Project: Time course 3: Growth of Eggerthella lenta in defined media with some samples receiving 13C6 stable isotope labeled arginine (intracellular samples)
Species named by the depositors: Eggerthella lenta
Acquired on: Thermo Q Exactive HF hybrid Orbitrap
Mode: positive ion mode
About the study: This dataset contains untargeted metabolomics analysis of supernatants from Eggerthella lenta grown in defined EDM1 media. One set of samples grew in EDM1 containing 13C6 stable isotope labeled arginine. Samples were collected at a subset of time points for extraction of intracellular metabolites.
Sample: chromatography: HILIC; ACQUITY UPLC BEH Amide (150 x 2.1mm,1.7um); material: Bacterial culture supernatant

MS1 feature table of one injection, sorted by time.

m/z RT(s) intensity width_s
235.119 354 1.6e5 4
196.154 354 7.4e4 8
60.056 355 3.2e5 33
228.098 355 2.5e5 3
214.057 355 9.5e4 10
214.140 355 5.4e4 15
214.033 355 3.0e5 20
142.004 355 2.1e5 68
214.144 355 1.7e5 6
215.103 355 1.2e5 20
314.181 355 6.6e4 5
154.109 358 6.0e5 3
92.037 358 3.1e5 5
77.039 358 7.0e5 6
172.120 358 5.2e5 3
214.116 358 1.8e5 9
198.195 358 8.9e4 18
217.098 358 7.6e4 55
90.055 359 4.0e5 31
214.112 359 2.5e5 4
214.133 359 4.6e4 6
132.105 360 4.8e4 6
198.177 360 2.6e5 15
240.207 361 5.7e4 32
159.027 361 4.7e4 3
60.065 362 2.4e5 4
197.168 362 8.3e4 11
214.144 362 2.1e5 3
231.130 362 6.9e4 7
214.070 364 3.7e5 12
90.091 364 3.3e5 4
132.113 364 2.9e5 3
196.184 364 8.3e4 25
196.153 364 5.9e4 7
152.048 364 7.5e4 111
214.054 364 6.6e4 13
214.205 364 5.4e4 11
70.065 365 2.7e5 5
213.207 365 8.0e4 14
254.223 365 6.2e4 22
158.019 365 4.9e4 3
77.039 366 6.5e5 4
214.028 366 1.6e5 10
96.044 366 7.0e4 49
235.119 366 6.1e4 7
159.027 366 5.1e4 6
60.045 367 3.7e5 11
70.065 367 2.9e5 22
214.144 367 2.1e5 5
214.109 367 3.1e5 10
120.104 367 1.8e5 12
265.178 367 9.9e4 31
314.850 367 9.2e4 61
196.187 367 6.5e4 26
214.057 367 6.3e4 5
214.046 367 5.5e4 7
77.039 368 6.8e5 5
88.076 368 2.7e5 20
214.067 368 2.2e5 6
196.221 368 6.7e4 40
196.149 368 5.1e4 17
196.180 369 1.9e5 39
140.090 369 1.9e5 3
214.116 369 1.4e5 16
92.037 370 3.3e5 20
221.093 370 9.6e4 4
197.168 370 8.4e4 11
140.071 370 4.5e4 5
98.071 371 5.8e5 4
117.079 371 1.5e5 4
74.094 371 7.4e4 3
78.042 371 4.6e4 7
462.147 371 4.5e4 22
72.081 371 6.3e5 2
73.076 371 2.7e5 14
198.177 371 2.4e5 24
214.064 371 1.4e5 6
114.055 371 9.2e4 40
314.146 371 8.1e4 4
369.013 371 5.7e4 3
269.088 372 5.4e5 4
291.070 372 1.2e5 4
170.129 372 7.0e4 12
97.969 372 8.3e5 9
61.053 372 3.8e5 4
119.069 372 3.6e5 52
328.137 372 1.4e5 2
198.196 372 7.8e4 17
184.181 372 6.8e4 20
173.140 372 5.6e4 3
77.039 373 7.0e5 8
116.107 373 3.4e5 12
214.035 373 2.7e5 4
111.092 373 1.7e5 54
215.105 373 1.0e5 5
233.122 373 7.7e4 46
277.861 373 5.6e4 44
214.203 373 4.9e4 10
72.081 374 7.2e5 7
95.049 374 1.9e5 56
107.070 374 1.1e5 70
106.050 374 4.6e4 5
214.211 374 4.4e4 20
214.049 374 5.9e4 12
207.113 375 7.8e5 4
221.093 376 1.6e5 4
76.076 377 2.1e5 3
197.168 377 6.5e4 7
214.031 377 3.1e5 17
196.161 379 2.0e5 30
158.024 379 1.1e5 6
197.168 379 8.6e4 8
233.122 379 6.0e4 18
214.040 379 6.0e4 7
72.081 380 6.8e5 3
214.151 380 1.5e5 4
77.039 380 6.7e5 2
214.053 380 7.4e4 2
158.035 380 5.1e4 20
213.967 380 4.3e4 9
215.105 381 1.1e5 12
198.196 381 7.4e4 9
231.130 381 6.8e4 16
214.211 381 4.8e4 10
146.118 382 2.1e5 3
142.004 382 1.9e5 40
214.136 382 5.0e4 11
270.155 382 1.5e5 4
253.128 382 8.4e4 4
214.126 382 6.3e4 8
196.187 382 5.7e4 8
172.134 382 5.4e4 6
241.228 383 4.8e4 31
106.086 384 2.3e5 15
120.104 384 2.0e5 8
213.974 384 5.9e4 40
214.972 385 1.8e5 3
213.213 385 1.6e5 5
64.016 385 5.6e4 16
74.108 385 4.5e4 41
106.050 385 4.4e4 7
72.081 386 7.3e5 6
77.039 386 6.9e5 14
115.087 386 4.2e5 32
90.055 386 4.2e5 23
93.074 386 7.5e4 20
116.107 386 3.1e5 8
88.076 387 4.1e5 5
214.150 387 2.3e5 5
164.128 387 7.2e4 4
198.174 387 4.4e4 7
92.037 387 3.2e5 8
152.057 387 1.1e5 4
170.027 387 7.1e4 27
197.166 387 4.5e4 18
70.065 389 2.8e5 7
95.049 389 2.2e5 5
60.058 389 6.8e4 10
142.098 389 4.4e4 20
145.134 389 1.1e5 3
214.129 390 8.1e4 12
196.118 390 5.7e4 20
214.116 391 1.4e5 7
214.060 391 1.1e5 9
74.085 391 5.4e4 10
150.113 391 4.5e5 4
214.144 391 1.9e5 10
117.139 391 9.3e4 38
196.184 391 7.7e4 13
198.196 391 6.5e4 12
214.136 391 4.9e4 4
343.212 391 4.6e4 42
90.055 392 4.4e5 14
116.107 392 3.6e5 5
60.045 392 2.7e5 3
190.108 392 2.2e5 3
120.104 392 1.9e5 12
118.069 392 5.6e4 16
100.112 393 5.2e5 4
73.076 393 2.4e5 6
145.170 393 2.1e5 25
236.074 393 1.0e5 170
207.059 393 7.3e4 4
214.972 393 1.3e5 20
89.107 393 4.5e4 9
87.093 394 5.2e4 18
132.105 394 4.5e4 5
198.177 394 2.0e5 12
197.168 394 7.4e4 20
214.043 394 4.6e4 10
196.218 394 4.5e4 8
60.045 395 2.3e5 4
214.122 395 9.2e4 11
254.161 395 7.6e4 2
214.067 396 2.3e5 8
196.120 396 1.1e5 6
140.082 396 9.3e4 3
214.053 396 8.7e4 10
77.039 396 6.3e5 7
95.049 396 2.0e5 6
195.124 396 5.1e4 3
214.204 396 4.4e4 26
214.119 397 8.0e4 15
711.071 398 2.2e5 7
709.074 398 9.7e4 6
446.055 398 5.0e4 4
715.065 399 1.9e5 6
717.062 399 1.1e5 8
84.911 399 9.6e4 3
86.909 399 4.9e4 2
214.034 400 2.8e5 21
338.051 400 6.9e4 5
198.196 400 6.0e4 7
118.050 400 5.0e4 4
336.054 400 4.3e4 5
130.050 400 2.7e5 5
70.065 400 2.5e5 5
60.045 400 2.4e5 7
144.066 400 2.2e5 7
95.049 400 1.9e5 17
186.124 400 4.3e4 3
74.109 400 4.3e4 7
214.116 401 1.3e5 4
198.175 401 5.1e4 5
84.911 402 4.2e5 5
141.959 402 3.6e5 11
214.071 402 3.4e5 11
86.909 402 2.0e5 5
100.039 402 9.4e4 7
129.102 402 8.0e4 5
231.103 402 6.9e4 42
214.050 402 4.4e4 5
73.076 402 2.1e5 4
240.071 402 1.9e5 3
120.104 402 1.4e5 3
215.104 402 9.9e4 10
97.969 402 7.0e4 8
75.094 402 6.3e4 8
191.085 403 4.4e5 4
145.109 404 3.5e5 3
184.933 404 7.7e4 4
159.969 404 7.3e4 8
116.071 404 8.0e5 3
75.100 404 6.9e5 26
74.100 404 8.8e4 3
74.085 404 6.7e4 8
198.907 404 4.3e4 3
182.985 406 3.5e5 11
196.181 406 1.5e5 5
163.054 406 4.5e5 7
259.148 406 3.1e5 8
214.109 406 2.3e5 4
144.982 406 2.3e5 13
145.170 406 1.9e5 8
122.071 406 1.2e5 4
245.107 406 1.2e5 2
146.981 406 1.0e5 8
228.197 406 8.0e4 6
170.129 406 7.4e4 6
125.071 406 6.7e4 9
197.168 406 6.7e4 4
213.976 406 4.6e4 10
206.095 407 7.2e5 2
144.081 407 5.3e5 4
132.081 407 4.9e5 2
170.060 407 2.5e5 2
214.112 407 2.2e5 10
117.058 407 1.8e5 2
115.055 407 7.6e4 2
233.122 407 6.8e4 10
354.942 408 2.4e5 2
165.485 408 2.2e5 3
74.024 408 6.3e4 4
169.170 408 4.6e4 3
379.169 408 2.8e5 3
484.045 408 2.5e5 3
190.086 408 1.2e5 4
528.995 409 8.3e5 2
91.054 409 6.9e5 4
93.070 409 3.4e5 4
315.931 409 3.1e5 2
399.892 409 1.9e5 2
79.054 409 1.8e5 3
102.047 409 1.7e5 3
105.070 409 1.6e5 5
119.073 409 1.4e5 3
104.062 409 1.0e5 4
148.076 409 9.2e4 4
568.006 409 7.9e4 2
77.039 410 7.2e5 12
493.883 410 6.7e5 3
60.499 410 4.7e5 2
130.065 410 4.5e5 6
114.893 410 3.8e5 7
612.956 410 3.7e5 2
60.500 410 3.3e5 2
577.844 410 2.9e5 2
166.690 410 2.4e5 4
245.994 410 2.1e5 2
364.971 410 1.8e5 4
105.045 410 1.6e5 14
380.218 410 1.6e5 3
696.917 410 1.3e5 2
77.037 410 1.1e5 5
116.891 410 9.7e4 4
418.174 410 7.9e4 3
413.917 410 7.2e4 2
448.932 410 6.8e4 2
102.091 410 5.5e4 14
196.159 411 1.2e5 4
88.095 411 6.7e4 6
156.042 411 6.1e4 4
74.094 411 5.9e4 4
220.133 411 4.3e4 4
181.037 413 5.5e4 4
542.732 413 6.8e5 6
376.807 413 5.0e5 5
294.843 413 4.6e5 5
236.141 413 4.1e5 6
122.919 413 3.4e5 5
122.930 413 3.3e5 4
626.693 413 2.8e5 6
79.990 413 2.8e5 6
210.883 413 2.1e5 5
201.089 413 1.8e5 6
63.010 413 1.6e5 6
122.917 413 1.6e5 2
72.711 413 1.6e5 5
710.655 413 1.4e5 5
628.692 413 1.4e5 5
203.224 413 1.3e5 8
122.915 413 1.2e5 4
63.011 413 1.1e5 7
72.712 413 1.1e5 5
462.767 413 1.0e5 5
794.615 413 9.3e4 5
232.109 413 8.7e4 4
546.729 413 8.6e4 9
796.614 413 8.1e4 4
378.805 413 6.5e4 5
122.929 414 2.8e5 5
122.932 414 1.6e5 4
194.118 414 9.7e4 16
712.653 414 9.2e4 5
196.180 414 9.2e4 4
880.575 414 5.0e4 3
197.069 414 8.6e4 5
117.139 414 6.2e4 5
164.136 414 4.5e4 5
459.898 415 4.4e5 3
375.937 415 3.7e5 3
293.973 415 3.0e5 3
627.821 415 2.9e5 3
629.819 415 1.6e5 4
545.858 415 1.5e5 3
131.675 416 4.6e5 3
543.860 416 3.2e5 3
282.816 416 1.9e5 7
461.026 416 9.1e4 3
280.819 417 3.4e5 13
69.070 417 2.4e5 3
75.032 417 2.0e5 3
461.896 417 1.8e5 3
73.029 417 1.7e5 3
119.090 417 1.6e5 2
377.065 417 1.5e5 3
712.910 417 1.4e5 3
105.045 417 1.2e5 7
448.741 417 1.1e5 7
628.948 417 9.7e4 3
364.780 417 6.4e4 9
132.529 417 7.6e5 5
131.677 417 7.3e5 3
86.321 417 1.7e5 4
232.027 417 1.6e5 4
173.129 417 1.1e5 7
102.055 418 7.6e4 6
132.131 419 8.3e5 5
106.086 419 5.4e5 5
132.084 419 1.7e5 5
213.213 419 1.3e5 11
131.050 419 7.1e4 4
534.701 419 6.1e4 4
176.092 419 5.9e5 3
130.050 419 7.7e4 7
228.105 420 6.7e4 9
214.032 421 2.6e5 15
186.149 421 1.8e5 23
196.120 421 4.4e4 7
196.179 421 1.2e5 4
125.107 421 8.1e4 7
215.104 421 8.0e4 4
214.977 421 7.8e4 6
150.113 421 6.9e4 7
93.074 421 5.2e4 19
98.097 422 6.2e4 21
101.107 423 1.4e5 31
133.108 423 1.4e5 4
200.192 423 5.0e4 19
266.152 423 4.5e4 6
